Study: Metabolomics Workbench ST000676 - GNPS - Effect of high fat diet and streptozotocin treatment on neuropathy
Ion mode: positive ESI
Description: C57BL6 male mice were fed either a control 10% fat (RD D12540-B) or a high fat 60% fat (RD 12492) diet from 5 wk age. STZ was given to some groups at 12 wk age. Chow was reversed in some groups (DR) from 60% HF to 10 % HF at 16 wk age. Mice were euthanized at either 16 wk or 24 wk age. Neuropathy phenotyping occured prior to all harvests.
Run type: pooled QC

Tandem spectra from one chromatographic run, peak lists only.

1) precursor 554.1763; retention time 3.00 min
{"msms": [[207.032, 0.06], [223.062, 0.23], [266.998, 0.15], [281.051, 0.18], [297.084, 0.06], [355.070, 0.66], [371.102, 1.00], [537.153, 0.09], [537.440, 0.07], [554.174, 0.27]]}

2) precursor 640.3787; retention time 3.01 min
{"msms": [[101.108, 0.02], [102.128, 0.13], [297.274, 0.03], [477.292, 0.03], [539.257, 0.06], [543.082, 0.03], [580.266, 0.04], [580.308, 0.04], [638.327, 0.04], [640.375, 1.00]]}

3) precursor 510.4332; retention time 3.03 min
{"msms": [[89.062, 0.05], [133.084, 0.05], [177.114, 0.02], [184.070, 0.06], [283.176, 0.08], [299.299, 0.03], [343.314, 0.03], [492.340, 0.04], [493.407, 0.53], [510.439, 1.00]]}

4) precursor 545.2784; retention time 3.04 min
{"msms": [[165.030, 0.04], [183.041, 0.13], [229.002, 0.32], [379.106, 0.11], [435.169, 1.00], [545.276, 0.56]]}

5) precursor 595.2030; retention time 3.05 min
{"msms": [[59.063, 0.24], [164.923, 0.11], [184.072, 0.04], [317.119, 0.21], [535.183, 0.04], [551.268, 0.13], [554.266, 0.04], [560.469, 0.03], [577.492, 0.03], [595.206, 1.00]]}

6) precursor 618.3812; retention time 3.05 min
{"msms": [[88.077, 0.01], [88.113, 0.30], [119.085, 0.01], [435.164, 0.02], [531.274, 0.06], [531.307, 0.01], [558.161, 0.01], [559.160, 0.04], [559.183, 0.02], [618.373, 1.00]]}

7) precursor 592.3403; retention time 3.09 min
{"msms": [[59.063, 0.08], [161.127, 0.21], [399.207, 0.12], [412.376, 0.32], [532.229, 0.07], [557.457, 0.18], [575.331, 0.57], [575.440, 0.07], [575.477, 0.28], [592.345, 1.00]]}

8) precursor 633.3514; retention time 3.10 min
{"msms": [[88.115, 0.06], [436.166, 0.06], [498.146, 0.11], [546.283, 0.07], [555.152, 0.07], [560.145, 0.06], [571.171, 0.17], [571.205, 0.06], [615.182, 0.05], [616.175, 1.00]]}

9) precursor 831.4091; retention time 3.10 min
{"msms": [[184.073, 0.02], [301.143, 0.14], [553.254, 1.00], [831.408, 0.23]]}

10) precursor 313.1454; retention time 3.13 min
{"msms": [[59.063, 0.03], [91.055, 0.79], [149.023, 1.00], [205.084, 0.31], [239.065, 0.05], [263.235, 0.03], [271.127, 0.02], [271.939, 0.02], [296.275, 0.04], [313.146, 0.50]]}

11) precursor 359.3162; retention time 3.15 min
{"msms": [[59.063, 0.10], [85.064, 0.13], [128.950, 0.15], [256.974, 0.34], [301.145, 0.25], [318.278, 0.21], [341.096, 0.11], [341.293, 0.24], [342.103, 1.00], [359.312, 0.50]]}

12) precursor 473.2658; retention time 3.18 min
{"msms": [[59.062, 0.13], [219.174, 0.04], [220.177, 0.04], [301.137, 0.01], [306.186, 0.01], [378.911, 0.01], [413.271, 0.01], [473.264, 1.00]]}

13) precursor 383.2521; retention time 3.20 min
{"msms": [[301.139, 0.09], [323.226, 1.00], [324.235, 0.03], [383.252, 0.58]]}

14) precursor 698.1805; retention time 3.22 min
{"msms": [[521.138, 0.09], [521.159, 0.03], [579.141, 0.03], [594.166, 0.16], [638.158, 1.00], [638.289, 0.03], [639.328, 0.04], [656.146, 0.03], [656.177, 0.06], [698.180, 0.61]]}

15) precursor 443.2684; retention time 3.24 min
{"msms": [[309.210, 0.68], [323.225, 0.76], [324.234, 0.02], [327.220, 0.02], [341.231, 0.03], [383.248, 0.29], [401.261, 0.02], [443.264, 1.00]]}

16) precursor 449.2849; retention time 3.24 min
{"msms": [[59.063, 0.17], [104.992, 0.09], [307.248, 0.04], [315.228, 0.06], [367.283, 1.00], [389.262, 0.23], [449.285, 0.31]]}

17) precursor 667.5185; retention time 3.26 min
{"msms": [[309.211, 0.15], [323.226, 0.12], [383.250, 0.04], [607.495, 0.13], [649.490, 0.01], [667.520, 1.00]]}

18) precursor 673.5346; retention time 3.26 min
{"msms": [[329.243, 1.00], [367.282, 0.20], [389.266, 0.05], [673.539, 0.67]]}

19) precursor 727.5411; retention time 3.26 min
{"msms": [[309.212, 0.10], [323.227, 0.04], [383.248, 0.06], [443.268, 0.25], [607.499, 0.03], [667.519, 1.00], [727.542, 0.11]]}

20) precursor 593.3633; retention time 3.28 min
{"msms": [[119.085, 0.02], [251.049, 0.02], [307.106, 0.04], [363.173, 0.14], [419.234, 0.12], [475.277, 0.02], [475.306, 0.08], [533.241, 0.02], [576.322, 0.04], [593.370, 1.00]]}

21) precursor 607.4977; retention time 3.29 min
{"msms": [[165.089, 0.04], [301.140, 1.00], [323.226, 0.43], [329.244, 0.57], [341.234, 0.04], [431.388, 0.07], [607.493, 0.38]]}

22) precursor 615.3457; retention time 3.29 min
{"msms": [[270.315, 0.02], [301.133, 0.02], [335.220, 0.04], [337.254, 0.01], [416.269, 0.01], [490.050, 0.01], [497.264, 0.03], [555.293, 0.04], [556.167, 0.10], [615.345, 1.00]]}

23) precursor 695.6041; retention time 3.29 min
{"msms": [[59.062, 0.04], [350.304, 0.05], [351.308, 1.00], [580.536, 0.36], [635.486, 0.06], [695.596, 0.39]]}

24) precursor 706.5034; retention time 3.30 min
{"msms": [[184.073, 0.11], [253.249, 0.02], [327.288, 0.15], [345.299, 0.18], [362.323, 0.10], [646.448, 0.01], [688.466, 0.01], [689.479, 0.01], [704.263, 0.01], [706.497, 1.00]]}

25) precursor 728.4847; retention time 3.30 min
{"msms": [[309.212, 0.07], [323.228, 0.04], [443.262, 0.08], [444.277, 0.07], [545.429, 0.05], [608.496, 0.04], [668.517, 1.00], [669.392, 0.06], [669.417, 0.12], [728.480, 0.84]]}

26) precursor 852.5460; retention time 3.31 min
{"msms": [[184.072, 0.03], [546.354, 0.01], [546.382, 0.01], [574.397, 0.01], [669.466, 0.06], [780.515, 0.01], [793.458, 0.11], [834.500, 0.03], [834.570, 0.01], [852.539, 1.00]]}

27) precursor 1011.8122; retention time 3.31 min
{"msms": [[575.385, 0.05], [667.520, 0.66], [727.521, 0.08], [727.559, 0.09], [951.611, 0.09], [951.660, 0.06], [951.697, 0.10], [981.482, 0.03], [1008.594, 0.03], [1011.804, 1.00]]}

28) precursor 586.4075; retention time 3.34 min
{"msms": [[119.086, 0.13], [135.078, 0.04], [273.255, 0.05], [289.256, 0.06], [302.148, 0.03], [302.308, 0.04], [435.316, 0.04], [569.328, 0.08], [569.385, 1.00], [586.414, 0.45]]}

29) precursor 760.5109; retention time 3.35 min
{"msms": [[184.071, 0.04], [517.393, 0.03], [577.434, 0.02], [577.454, 0.03], [588.360, 0.03], [641.361, 0.02], [641.380, 0.01], [700.212, 0.01], [701.447, 0.12], [760.511, 1.00]]}

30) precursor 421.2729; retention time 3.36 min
{"msms": [[113.001, 0.10], [143.119, 0.15], [143.155, 0.09], [169.025, 0.71], [256.963, 0.07], [256.982, 0.11], [339.202, 0.23], [380.248, 0.05], [386.344, 0.17], [421.273, 1.00]]}

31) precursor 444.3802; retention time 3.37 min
{"msms": [[59.062, 0.30], [185.118, 0.07], [309.207, 0.03], [310.219, 0.09], [323.226, 0.09], [324.225, 0.05], [324.240, 0.06], [427.313, 0.03], [427.382, 0.04], [444.381, 1.00]]}

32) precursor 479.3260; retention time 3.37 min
{"msms": [[59.062, 0.20], [88.112, 1.00], [89.116, 0.23], [149.020, 0.02], [168.994, 0.03], [461.373, 0.04], [461.399, 0.06], [479.322, 0.88]]}

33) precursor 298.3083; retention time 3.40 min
{"msms": [[121.028, 0.03], [149.024, 0.11], [150.027, 0.17], [151.027, 0.16], [206.088, 0.03], [207.087, 0.05], [256.258, 0.05], [256.966, 0.09], [281.159, 0.07], [298.310, 1.00]]}

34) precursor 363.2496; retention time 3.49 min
{"msms": [[86.105, 0.02], [149.020, 0.22], [242.983, 0.03], [251.118, 0.08], [254.253, 0.04], [328.261, 0.06], [328.293, 0.19], [346.262, 0.06], [346.295, 0.17], [363.254, 1.00]]}

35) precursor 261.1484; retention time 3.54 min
{"msms": [[98.976, 1.00], [99.980, 0.22], [141.006, 0.46], [158.990, 0.32], [159.001, 0.96], [198.161, 0.18], [201.030, 0.36], [201.070, 0.36], [243.135, 0.40], [244.127, 0.20]]}

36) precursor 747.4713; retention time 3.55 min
{"msms": [[294.103, 0.13], [400.150, 0.17], [438.217, 0.18], [506.196, 0.47], [562.260, 0.52], [600.306, 0.12], [618.318, 1.00], [674.392, 0.35], [730.430, 0.34], [747.479, 0.87]]}

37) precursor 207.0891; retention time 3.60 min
{"msms": [[91.055, 0.16], [148.114, 0.55], [150.027, 0.48], [151.028, 1.00], [165.956, 0.51], [165.967, 0.54], [172.105, 0.22], [189.098, 0.15], [189.144, 0.23], [191.001, 0.39]]}

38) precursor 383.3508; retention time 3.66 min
{"msms": [[67.057, 0.05], [81.070, 0.04], [109.100, 0.54], [127.113, 0.11], [157.099, 0.03], [239.237, 0.04], [301.140, 1.00], [323.218, 0.02], [339.005, 0.03], [365.342, 0.15]]}

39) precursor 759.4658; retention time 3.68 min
{"msms": [[217.159, 0.06], [219.174, 0.34], [220.099, 0.03], [306.111, 0.04], [468.218, 0.08], [524.274, 0.33], [630.320, 0.05], [686.381, 0.06], [742.447, 0.04], [759.464, 1.00]]}

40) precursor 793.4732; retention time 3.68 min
{"msms": [[163.111, 0.09], [219.173, 0.77], [304.092, 0.13], [322.103, 0.14], [484.207, 0.07], [524.275, 0.28], [540.273, 0.09], [646.312, 0.06], [759.467, 0.24], [793.476, 1.00]]}

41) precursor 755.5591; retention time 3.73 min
{"msms": [[126.021, 0.04], [337.253, 0.06], [355.264, 0.06], [462.267, 0.27], [480.279, 1.00], [498.289, 0.52], [720.523, 0.02], [738.535, 0.39], [755.557, 0.65]]}

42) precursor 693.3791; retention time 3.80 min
{"msms": [[59.062, 0.03], [301.142, 0.04], [302.142, 0.03], [303.148, 0.02], [413.268, 0.06], [414.270, 0.13], [415.273, 0.11], [633.183, 0.02], [693.378, 1.00]]}

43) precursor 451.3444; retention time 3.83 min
{"msms": [[59.062, 0.24], [60.063, 0.04], [60.082, 0.04], [173.078, 0.02], [301.136, 0.02], [362.947, 0.02], [392.272, 0.03], [392.293, 0.03], [395.219, 0.03], [451.345, 1.00]]}

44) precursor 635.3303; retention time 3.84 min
{"msms": [[219.172, 0.07], [245.126, 0.04], [467.157, 0.07], [523.211, 0.23], [575.156, 0.03], [579.258, 0.20], [579.292, 0.03], [618.168, 0.10], [618.424, 0.08], [635.329, 1.00]]}

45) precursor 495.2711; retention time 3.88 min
{"msms": [[301.137, 0.06], [323.357, 0.06], [335.329, 0.02], [341.357, 0.02], [379.359, 0.03], [413.267, 1.00], [449.356, 0.03], [477.221, 0.02]]}

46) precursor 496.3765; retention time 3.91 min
{"msms": [[153.055, 0.02], [184.073, 0.06], [355.360, 0.02], [414.272, 0.23], [419.354, 0.02], [453.336, 0.09], [461.361, 0.06], [478.222, 0.02], [478.370, 0.11], [496.370, 1.00]]}

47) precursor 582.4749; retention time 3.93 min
{"msms": [[88.113, 0.11], [119.088, 0.03], [120.093, 0.02], [303.149, 0.03], [304.148, 0.07], [565.380, 0.17], [565.403, 0.02], [565.434, 0.04], [565.495, 0.03], [582.466, 1.00]]}

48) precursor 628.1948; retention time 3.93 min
{"msms": [[223.064, 0.25], [267.000, 0.19], [281.051, 0.18], [341.018, 0.18], [355.072, 0.90], [371.103, 1.00], [429.090, 0.16], [445.123, 0.28], [593.164, 0.10], [628.198, 0.82]]}

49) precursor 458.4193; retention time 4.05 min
{"msms": [[88.112, 0.30], [319.329, 0.07], [335.325, 0.24], [352.324, 0.07], [353.333, 0.33], [363.316, 0.07], [381.318, 0.12], [397.366, 0.09], [423.334, 0.13], [441.347, 1.00]]}

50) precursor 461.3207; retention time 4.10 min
{"msms": [[71.062, 0.01], [365.326, 0.01], [373.299, 0.02], [383.329, 0.03], [417.333, 0.18], [419.346, 0.03], [419.369, 0.01], [443.353, 0.04], [443.393, 0.03], [461.323, 1.00]]}

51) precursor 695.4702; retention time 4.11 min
{"msms": [[219.173, 0.15], [579.522, 0.03], [580.540, 1.00], [678.442, 0.07], [678.473, 0.02], [695.477, 0.19]]}

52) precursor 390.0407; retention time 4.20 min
{"msms": [[133.066, 0.22], [259.193, 0.25], [311.290, 0.48], [349.056, 0.21], [355.094, 0.17], [355.233, 0.37], [355.317, 0.91], [373.185, 0.51], [373.270, 0.78], [373.328, 1.00]]}

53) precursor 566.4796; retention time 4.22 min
{"msms": [[88.112, 0.22], [135.116, 0.02], [147.111, 0.02], [229.196, 0.02], [369.350, 1.00], [415.290, 0.02], [479.381, 0.03]]}

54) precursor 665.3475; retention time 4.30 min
{"msms": [[119.086, 0.12], [133.065, 0.11], [237.163, 0.22], [279.124, 0.07], [411.177, 0.09], [429.190, 0.09], [441.188, 0.05], [531.277, 0.05], [545.252, 0.05], [665.346, 1.00]]}

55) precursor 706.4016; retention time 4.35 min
{"msms": [[88.113, 0.18], [316.182, 0.02], [413.275, 0.02], [427.288, 0.02], [428.291, 0.03], [618.352, 0.03], [646.184, 0.02], [660.146, 0.03], [671.500, 0.02], [706.401, 1.00]]}

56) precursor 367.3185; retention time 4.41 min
{"msms": [[88.113, 1.00], [89.116, 0.39], [301.139, 0.03], [322.311, 0.06], [367.320, 0.46]]}

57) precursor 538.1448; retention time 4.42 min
{"msms": [[207.034, 0.37], [223.064, 1.00], [281.051, 0.89], [297.082, 0.15], [299.064, 0.16], [397.361, 0.06], [503.104, 0.07], [520.392, 0.07], [521.120, 0.44], [538.146, 0.45]]}

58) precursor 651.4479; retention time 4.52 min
{"msms": [[198.086, 0.29], [219.174, 0.25], [261.111, 0.06], [301.138, 0.04], [416.254, 0.41], [522.187, 0.03], [578.248, 0.04], [634.333, 0.03], [634.432, 0.13], [651.450, 1.00]]}

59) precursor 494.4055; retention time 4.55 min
{"msms": [[59.062, 0.29], [102.129, 0.27], [103.132, 0.19], [223.058, 0.25], [224.055, 0.25], [277.219, 0.18], [435.356, 0.19], [438.126, 0.19], [476.221, 0.42], [494.407, 1.00]]}

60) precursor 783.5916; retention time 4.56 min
{"msms": [[126.022, 0.03], [337.254, 0.05], [355.264, 0.05], [393.300, 0.04], [462.266, 0.30], [480.276, 1.00], [498.289, 0.59], [766.439, 0.04], [766.567, 0.46], [783.584, 0.85]]}
